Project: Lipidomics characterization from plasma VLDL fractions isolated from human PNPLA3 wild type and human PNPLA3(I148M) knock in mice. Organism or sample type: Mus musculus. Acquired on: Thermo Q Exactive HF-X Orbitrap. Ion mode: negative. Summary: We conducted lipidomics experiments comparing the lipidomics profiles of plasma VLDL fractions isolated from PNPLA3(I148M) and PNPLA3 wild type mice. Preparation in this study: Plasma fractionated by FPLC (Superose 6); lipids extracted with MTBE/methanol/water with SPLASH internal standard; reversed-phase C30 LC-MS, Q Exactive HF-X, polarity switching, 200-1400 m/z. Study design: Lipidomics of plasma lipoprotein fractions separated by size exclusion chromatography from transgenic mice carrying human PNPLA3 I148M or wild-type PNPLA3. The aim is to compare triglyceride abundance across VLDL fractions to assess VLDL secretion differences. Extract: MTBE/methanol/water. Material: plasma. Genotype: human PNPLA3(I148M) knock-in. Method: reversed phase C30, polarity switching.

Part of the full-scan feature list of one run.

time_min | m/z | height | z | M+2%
12.31 | 248.9055 | 4.8e5 | - | -
12.33 | 782.6397 | 4.1e6 | 1 | 14
12.33 | 293.1762 | 5.7e5 | 1 | -
12.34 | 229.0942 | 1.1e6 | - | -
12.34 | 316.0964 | 5.8e5 | - | -
12.34 | 359.1084 | 5.7e5 | 1 | -
12.37 | 329.1082 | 8.4e6 | 1 | 3
12.37 | 777.6356 | 1.0e6 | 1 | 14
12.37 | 343.1239 | 5.0e5 | - | -
12.37 | 287.0977 | 4.4e5 | - | -
12.39 | 357.1033 | 3.4e7 | 1 | -
12.39 | 248.9618 | 1.5e7 | 1 | 1
12.39 | 315.0926 | 5.6e6 | - | -
12.39 | 343.0875 | 3.9e6 | 1 | -
12.39 | 797.6044 | 3.7e6 | 1 | 15
12.39 | 286.0660 | 2.6e6 | 1 | -
12.39 | 426.9682 | 1.8e6 | 1 | 5
12.39 | 813.5990 | 1.4e6 | 1 | 17
12.39 | 383.0801 | 1.3e6 | - | -
12.39 | 371.1188 | 1.0e6 | - | -
12.39 | 265.0713 | 8.5e5 | 1 | 37
12.39 | 299.0976 | 7.3e5 | - | -
12.39 | 244.0554 | 6.6e5 | - | -
12.39 | 372.1134 | 6.3e5 | - | -
12.39 | 793.6304 | 6.3e5 | 1 | -
12.39 | 369.1032 | 5.6e5 | - | -
12.39 | 355.0873 | 5.3e5 | - | -
12.39 | 443.1517 | 5.1e5 | - | -
12.39 | 746.6132 | 5.0e5 | 1 | -
12.39 | 306.1060 | 4.9e5 | - | -
12.39 | 455.1519 | 3.9e5 | - | -
12.39 | 414.1246 | 3.7e5 | - | -
12.39 | 719.5880 | 3.5e5 | 1 | 52
12.42 | 280.9399 | 1.2e6 | - | -
12.42 | 279.0867 | 1.0e6 | 1 | 31
12.42 | 384.9358 | 7.6e5 | - | -
12.43 | 740.5483 | 6.0e6 | 1 | 11
12.43 | 312.0429 | 2.1e6 | 1 | -
12.43 | 396.8914 | 1.3e6 | 1 | 32
12.43 | 226.9785 | 9.7e5 | - | -
12.43 | 344.9794 | 5.9e5 | - | -
12.43 | 554.8738 | 5.5e5 | 1 | -
12.43 | 456.9607 | 3.9e5 | - | -
12.45 | 552.8771 | 8.5e5 | - | -
12.45 | 739.5415 | 3.9e5 | - | -
12.46 | 248.8983 | 7.9e5 | - | -
12.46 | 538.8611 | 6.8e5 | - | -
12.47 | 520.9127 | 5.9e5 | - | -
12.47 | 468.9420 | 5.6e5 | - | -
12.49 | 249.0442 | 9.7e5 | - | -
12.50 | 231.9316 | 1.7e6 | - | -
12.50 | 776.5465 | 8.6e5 | 1 | -
12.50 | 346.8723 | 6.2e5 | - | -
12.50 | 248.9052 | 5.7e5 | - | -
12.50 | 348.8698 | 4.0e5 | - | -
12.52 | 762.5096 | 5.5e6 | 1 | 13
12.56 | 962.5370 | 4.0e5 | 1 | 16
12.58 | 894.5497 | 1.7e6 | 1 | 16
12.58 | 826.4703 | 3.9e5 | - | -
12.61 | 826.5625 | 6.0e7 | 1 | 15
12.61 | 206.6401 | 5.6e5 | 2 | -
12.61 | 206.6464 | 3.9e5 | 2 | -
12.62 | 788.5252 | 1.2e6 | 1 | 20
12.62 | 766.5389 | 5.0e5 | 1 | -
12.62 | 744.5650 | 3.6e5 | 1 | -
12.66 | 248.9023 | 7.3e5 | - | -
12.69 | 852.5776 | 1.1e7 | 1 | 16
12.71 | 920.5653 | 3.8e5 | 1 | -
12.78 | 275.0999 | 7.0e5 | - | -
12.78 | 802.4922 | 4.2e5 | - | -
12.80 | 870.5496 | 2.4e6 | - | -
12.80 | 289.1156 | 1.8e6 | - | -
12.80 | 725.6428 | 5.0e5 | 1 | -
12.80 | 200.8969 | 3.6e5 | - | -
12.80 | 938.5369 | 3.6e5 | 1 | -
12.81 | 802.5624 | 1.1e8 | 1 | 13
12.81 | 243.1100 | 3.5e6 | 1 | -
12.81 | 215.1146 | 1.3e6 | 1 | -
12.81 | 200.6401 | 1.0e6 | 2 | -
12.81 | 742.5387 | 8.6e5 | - | -
12.81 | 261.1206 | 7.9e5 | - | -
12.81 | 200.6462 | 6.8e5 | 2 | -
12.81 | 247.1051 | 5.5e5 | - | -
12.81 | 200.8909 | 5.1e5 | - | -
12.86 | 871.5532 | 1.2e6 | 1 | -
12.86 | 802.6325 | 6.5e5 | - | -
12.87 | 909.5520 | 5.6e5 | 1 | -
12.87 | 743.5427 | 3.8e5 | 1 | -
12.91 | 249.0417 | 4.5e5 | - | -
12.93 | 828.5776 | 1.2e7 | 1 | 15
12.93 | 738.5095 | 1.7e6 | 1 | 10
12.93 | 896.5647 | 3.8e5 | - | -
13.02 | 764.5249 | 1.5e6 | 1 | 11
13.02 | 248.9003 | 8.9e5 | - | -
13.04 | 346.8721 | 6.3e5 | - | -
13.04 | 348.8698 | 4.3e5 | - | -
13.11 | 864.5781 | 7.2e5 | - | -
13.13 | 249.0471 | 8.3e5 | - | -
13.17 | 714.5095 | 1.1e6 | 1 | 14
13.21 | 865.5925 | 9.6e5 | 1 | 15
13.23 | 797.6060 | 2.7e7 | 1 | 12
13.23 | 796.6000 | 1.8e6 | - | -
13.23 | 516.9187 | 5.6e5 | 1 | -
13.23 | 813.5991 | 4.8e5 | 1 | 20
13.23 | 482.9577 | 3.7e5 | - | -
13.24 | 885.5517 | 3.0e7 | 1 | 16
13.24 | 953.5391 | 1.0e6 | 1 | 17
13.24 | 468.9420 | 5.0e5 | - | -
13.24 | 550.8801 | 3.9e5 | - | -
13.26 | 502.9034 | 6.3e5 | 1 | -
13.26 | 740.5251 | 4.9e5 | 1 | -
13.27 | 506.8972 | 4.7e5 | 1 | 39
13.27 | 536.8639 | 3.9e5 | - | -
13.27 | 725.6426 | 3.8e5 | 1 | -
13.27 | 793.6305 | 3.5e5 | 1 | -
13.27 | 249.0019 | 3.5e5 | - | -
13.29 | 520.9128 | 4.3e5 | - | -
13.30 | 828.5779 | 8.2e6 | 1 | 15
13.30 | 852.5777 | 1.1e6 | 1 | -
13.30 | 836.5827 | 6.6e5 | 1 | 18
13.30 | 896.5654 | 3.9e5 | - | -
13.32 | 862.5985 | 4.6e5 | 1 | -
13.33 | 790.5621 | 4.5e5 | 1 | -
13.35 | 746.5147 | 3.5e6 | 1 | 11
13.35 | 249.0493 | 7.1e5 | - | -
13.38 | 854.5928 | 1.1e6 | 1 | 16
13.39 | 772.5303 | 5.8e5 | 1 | 16
13.40 | 248.9044 | 6.2e5 | - | -
13.42 | 810.5674 | 8.0e5 | 1 | -
13.43 | 861.5515 | 2.2e6 | 1 | 14
13.43 | 383.0800 | 4.4e5 | 1 | -
13.52 | 840.5777 | 1.1e6 | 1 | -
13.54 | 312.0429 | 6.5e5 | - | -
13.55 | 709.5534 | 2.4e6 | 1 | 11
13.55 | 226.9784 | 5.8e5 | - | -
13.64 | 748.5303 | 1.3e6 | 1 | 14
13.67 | 248.9055 | 3.8e5 | - | -
13.68 | 248.8979 | 6.8e5 | - | -
13.76 | 838.5984 | 9.3e5 | - | -
13.77 | 816.5778 | 1.6e6 | 1 | -
13.77 | 722.5146 | 1.6e6 | 1 | 14
13.77 | 812.5830 | 1.1e6 | 1 | -
13.82 | 839.6017 | 4.5e5 | 1 | -
13.84 | 887.5673 | 1.6e6 | 1 | 16
13.89 | 346.8721 | 6.9e5 | - | -
13.89 | 249.0413 | 5.2e5 | - | -
13.93 | 348.8698 | 3.8e5 | - | -
13.93 | 904.6087 | 3.6e5 | 1 | 17
13.99 | 878.5935 | 2.0e7 | 1 | 17
13.99 | 946.5809 | 8.1e5 | 1 | 21
13.99 | 788.5824 | 5.0e5 | 1 | -
14.05 | 778.5620 | 4.3e6 | 1 | 14
14.05 | 775.5987 | 1.1e6 | 1 | 12
14.05 | 249.0455 | 8.3e5 | - | -
14.05 | 698.5145 | 3.5e5 | 1 | -
14.07 | 724.5301 | 3.8e5 | - | -
14.11 | 504.9004 | 5.6e5 | - | -
14.12 | 248.9055 | 5.5e5 | - | -
14.12 | 516.9188 | 4.8e5 | - | -
14.14 | 804.5779 | 4.5e7 | 1 | 13
14.14 | 872.5650 | 1.9e6 | 1 | 16
14.15 | 201.1440 | 4.3e5 | 2 | -
14.15 | 940.5524 | 4.0e5 | 1 | -
14.18 | 249.0499 | 5.2e5 | - | -
14.22 | 249.0018 | 3.8e5 | - | -
14.24 | 827.6304 | 3.5e5 | 1 | -
14.25 | 830.5937 | 3.3e6 | 1 | 16
14.25 | 248.8994 | 8.4e5 | - | -
14.30 | 790.5411 | 2.2e6 | 1 | 14
14.33 | 248.9055 | 4.1e5 | - | -
14.34 | 248.9582 | 8.3e5 | - | -
14.40 | 854.5936 | 3.8e7 | 1 | 16
14.40 | 922.5811 | 1.7e6 | 1 | 17
14.40 | 538.8612 | 4.1e5 | - | -
14.40 | 470.9391 | 4.0e5 | - | -
14.40 | 213.6479 | 3.6e5 | 2 | -
14.41 | 518.9158 | 4.9e5 | - | -
14.41 | 887.5664 | 4.5e5 | 1 | -
14.41 | 990.5683 | 4.1e5 | 1 | 24
14.49 | 226.9785 | 4.4e5 | - | -
14.49 | 881.6124 | 4.2e5 | - | -
14.52 | 312.0428 | 3.8e5 | - | -
14.53 | 1027.8678 | 2.5e6 | 1 | 29
14.53 | 1095.8542 | 3.6e5 | 1 | 39
14.54 | 426.9681 | 1.4e6 | - | -
14.59 | 1007.8987 | 5.5e5 | 1 | 24
14.60 | 552.8772 | 4.2e5 | - | -
14.60 | 506.8972 | 4.0e5 | 1 | 39
14.62 | 248.8975 | 6.4e5 | - | -
14.62 | 247.1052 | 4.2e5 | - | -
14.62 | 966.5678 | 4.1e5 | - | -
14.62 | 468.9420 | 4.0e5 | 1 | -
14.63 | 830.5938 | 5.0e7 | 1 | 15
14.63 | 207.6480 | 5.0e5 | 2 | -
14.63 | 207.6542 | 3.6e5 | 2 | -
14.65 | 898.5810 | 2.1e6 | 1 | 17
14.66 | 502.9033 | 5.7e5 | - | -
14.70 | 766.5408 | 3.9e6 | 1 | 14
14.76 | 248.9023 | 8.6e5 | - | -
14.87 | 248.9643 | 8.2e5 | - | -
